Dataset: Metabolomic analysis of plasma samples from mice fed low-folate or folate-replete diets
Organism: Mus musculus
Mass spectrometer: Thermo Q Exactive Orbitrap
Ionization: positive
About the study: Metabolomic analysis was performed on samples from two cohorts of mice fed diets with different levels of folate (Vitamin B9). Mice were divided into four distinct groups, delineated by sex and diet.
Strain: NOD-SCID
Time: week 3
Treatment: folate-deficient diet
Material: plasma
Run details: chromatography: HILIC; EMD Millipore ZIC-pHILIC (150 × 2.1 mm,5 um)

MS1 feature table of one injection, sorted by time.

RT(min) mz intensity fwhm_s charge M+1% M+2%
5.71 174.055 1.5e5 14 - - -
5.71 521.329 1.3e5 28 - - -
5.71 550.411 9.1e4 14 - - -
5.73 514.312 6.6e5 27 1 35 -
5.73 91.107 2.5e5 16 - - -
5.73 87.093 1.8e5 15 - - -
5.73 237.048 1.5e5 15 - - -
5.73 94.065 1.5e5 20 - - -
5.73 163.087 1.0e5 16 - - -
5.73 139.076 9.5e4 17 - - -
5.75 176.066 5.5e5 21 - - -
5.75 173.128 4.2e5 16 - - -
5.75 301.171 2.7e5 17 - - -
5.75 139.125 1.4e5 7 - - -
5.75 324.110 9.2e4 12 - - -
5.75 362.138 8.9e4 8 - - -
5.75 248.164 8.5e4 21 - - -
5.77 138.116 8.2e5 16 - - -
5.77 132.098 7.5e5 16 - - -
5.77 85.028 6.0e5 6 - - -
5.77 132.143 3.2e5 16 - - -
5.77 676.207 2.6e5 26 - - -
5.77 116.107 2.1e5 22 - - -
5.77 229.118 1.6e5 18 - - -
5.77 139.113 1.3e5 20 - - -
5.77 175.087 1.2e5 22 - - -
5.77 140.125 1.1e5 13 - - -
5.77 174.112 9.9e4 23 - - -
5.77 90.065 9.9e4 13 - - -
5.77 180.146 9.9e4 15 - - -
5.79 221.092 1.1e6 17 1 15 -
5.79 132.097 6.2e5 14 - - -
5.79 133.099 3.7e5 15 - - -
5.79 370.233 3.7e5 35 1 23 -
5.79 100.112 1.3e5 8 - - -
5.79 141.123 1.2e5 15 - - -
5.79 394.189 1.2e5 24 - - -
5.79 212.128 1.1e5 23 - - -
5.79 316.953 8.6e4 17 - - -
5.81 98.071 3.7e5 7 - - -
5.81 87.399 2.0e5 15 - - -
5.81 284.124 1.5e5 22 - - -
5.81 874.782 1.3e5 14 - - -
5.81 84.508 1.2e5 20 - - -
5.81 259.104 1.2e5 14 - - -
5.81 815.631 1.1e5 23 - - -
5.81 370.052 9.9e4 13 - - -
5.81 208.108 9.7e4 25 - - -
5.81 243.074 9.3e4 12 - - -
5.81 420.331 8.9e4 24 - - -
5.81 97.076 8.8e4 30 - - -
5.83 101.060 1.0e6 354 - - -
5.83 158.118 3.2e5 68 - - -
5.83 164.071 2.2e5 17 - - -
5.83 303.071 1.8e5 17 - - -
5.83 84.284 1.7e5 41 - - -
5.83 77.073 1.3e5 13 - - -
5.83 76.093 1.2e5 14 - - -
5.83 87.511 1.1e5 23 - - -
5.83 145.061 9.5e4 14 - - -
5.85 129.066 2.1e5 17 - - -
5.85 187.058 1.9e5 12 - - -
5.85 127.039 1.4e5 17 - - -
5.85 396.168 1.4e5 10 - - -
5.85 763.594 1.4e5 22 - - -
5.85 152.147 1.3e5 15 - - -
5.85 200.092 1.2e5 13 - - -
5.85 732.552 9.7e4 15 - - -
5.85 410.183 9.4e4 10 - - -
5.85 213.160 8.7e4 24 - - -
5.85 78.080 8.7e4 9 - - -
5.85 251.047 8.6e4 12 - - -
5.86 228.123 1.2e5 28 - - -
5.86 189.087 1.0e5 10 - - -
5.86 90.066 1.0e5 9 - - -
5.88 130.050 1.2e6 6 - - -
5.88 204.198 6.2e5 7 - - -
5.88 204.044 5.3e5 21 - - -
5.88 290.269 2.0e5 158 - - -
5.88 212.012 1.4e5 8 - - -
5.88 353.206 1.3e5 21 - - -
5.88 151.112 1.2e5 34 - - -
5.88 837.613 9.5e4 14 - - -
5.88 133.101 9.0e4 13 - - -
5.88 166.123 9.0e4 12 - - -
5.88 204.067 8.5e4 10 - - -
5.88 169.097 8.5e4 8 - - -
5.90 116.071 7.8e5 6 - - -
5.90 204.108 2.8e5 13 - - -
5.90 204.089 2.7e5 8 - - -
5.90 100.112 2.2e5 10 - - -
5.90 277.199 1.2e5 12 - - -
5.90 226.107 1.1e5 13 - - -
5.90 204.176 1.0e5 7 - - -
5.90 217.068 1.0e5 18 - - -
5.92 204.136 6.7e5 17 - - -
5.92 102.091 2.3e5 14 - - -
5.92 204.145 2.3e5 14 - - -
5.92 237.911 2.0e5 55 - - -
5.92 204.098 1.7e5 12 - - -
5.92 121.028 1.6e5 20 - - -
5.92 811.666 1.3e5 24 - - -
5.92 371.315 9.9e4 29 - - -
5.94 186.112 5.2e5 15 - - -
5.94 175.090 1.1e5 31 - - -
5.94 76.058 1.1e5 12 - - -
5.94 168.113 9.2e4 10 - - -
5.94 173.137 8.5e4 7 - - -
5.96 144.102 9.6e5 37 - - -
5.96 100.112 2.6e5 8 - - -
5.96 160.133 2.2e5 17 - - -
5.96 677.210 1.4e5 23 - - -
5.96 199.169 1.3e5 23 - - -
5.96 336.180 1.1e5 7 - - -
5.96 87.044 1.0e5 42 - - -
5.96 151.096 8.8e4 9 - - -
5.98 205.121 8.5e5 17 - - -
5.98 142.086 2.3e5 36 - - -
5.98 144.066 2.0e5 32 - - -
5.98 158.081 1.8e5 27 - - -
5.98 304.899 1.1e5 6 - - -
5.98 206.140 9.2e4 13 - - -
6.00 112.051 9.9e5 14 - - -
6.00 172.170 6.2e5 21 - - -
6.00 167.081 4.8e5 16 - - -
6.00 204.107 3.6e5 8 - - -
6.00 204.141 2.7e5 9 - - -
6.00 184.058 2.2e5 15 - - -
6.00 86.032 1.2e5 19 - - -
6.00 185.165 1.0e5 7 - - -
6.02 84.044 7.7e5 18 - - -
6.02 115.087 1.8e5 9 - - -
6.02 113.071 1.7e5 23 - - -
6.02 190.098 1.3e5 20 - - -
6.02 136.062 1.1e5 54 - - -
6.04 168.090 8.3e5 15 - - -
6.04 212.087 4.9e5 6 - - -
6.04 250.074 2.8e5 16 - - -
6.04 814.686 1.8e5 34 - - -
6.04 210.079 1.7e5 14 - - -
6.04 171.076 1.6e5 15 - - -
6.04 90.065 1.2e5 9 - - -
6.04 125.000 9.8e4 23 - - -
6.06 177.088 3.8e5 16 - - -
6.06 313.176 3.0e5 40 - - -
6.06 106.086 2.7e5 19 - - -
6.06 87.399 2.2e5 14 - - -
6.06 136.064 1.8e5 11 - - -
6.06 203.082 1.5e5 15 - - -
6.06 319.054 1.4e5 7 - - -
6.08 193.155 1.2e6 16 - - -
6.08 168.077 1.0e6 15 - - -
6.08 132.096 7.1e5 12 1 17 -
6.08 747.270 6.8e5 18 1 49 -
6.08 420.319 3.7e5 351 - - -
6.08 199.181 2.0e5 87 - - -
6.08 131.053 1.9e5 11 - - -
6.08 131.090 1.5e5 12 - - -
6.08 213.113 1.3e5 24 - - -
6.10 806.568 1.2e6 45 1 54 -
6.10 117.091 9.7e5 72 - - -
6.10 762.590 5.0e5 62 - - -
6.10 137.040 3.9e5 6 - - -
6.10 836.608 2.8e5 12 - - -
6.10 132.142 2.7e5 15 - - -
6.10 212.177 2.6e5 12 - - -
6.10 235.050 2.1e5 5 - - -
6.10 430.157 1.9e5 12 - - -
6.10 271.140 1.6e5 16 - - -
6.10 84.508 1.6e5 29 - - -
6.10 138.052 1.5e5 7 - - -
6.12 118.120 1.2e6 5 - - -
6.12 383.217 6.6e5 102 1 25 -
6.12 134.106 4.1e5 15 - - -
6.12 150.027 2.7e5 37 - - -
6.12 80.049 2.6e5 18 - - -
6.12 86.117 2.3e5 16 - - -
6.12 400.182 2.1e5 13 - - -
6.12 369.351 2.1e5 70 - - -
6.12 421.200 1.7e5 11 - - -
6.12 137.027 1.5e5 13 - - -
6.12 210.113 1.4e5 21 - - -
6.12 395.044 1.3e5 11 - - -
6.14 812.613 9.8e5 103 1 48 -
6.14 125.090 3.8e5 20 - - -
6.14 292.066 1.9e5 14 - - -
6.14 754.286 1.7e5 18 - - -
6.16 118.071 4.4e5 9 - - -
6.16 537.169 3.5e5 13 - - -
6.16 165.088 1.5e5 20 - - -
6.18 138.043 1.0e6 18 - - -
6.18 138.116 7.4e5 16 - - -
6.18 159.028 5.3e5 18 - - -
6.18 132.098 4.3e5 15 - - -
6.18 91.107 3.4e5 15 - - -
6.18 126.066 2.9e5 19 - - -
6.18 150.121 2.6e5 19 - - -
6.18 184.108 2.4e5 8 - - -
6.18 380.173 2.3e5 11 - - -
6.18 119.035 2.0e5 23 - - -
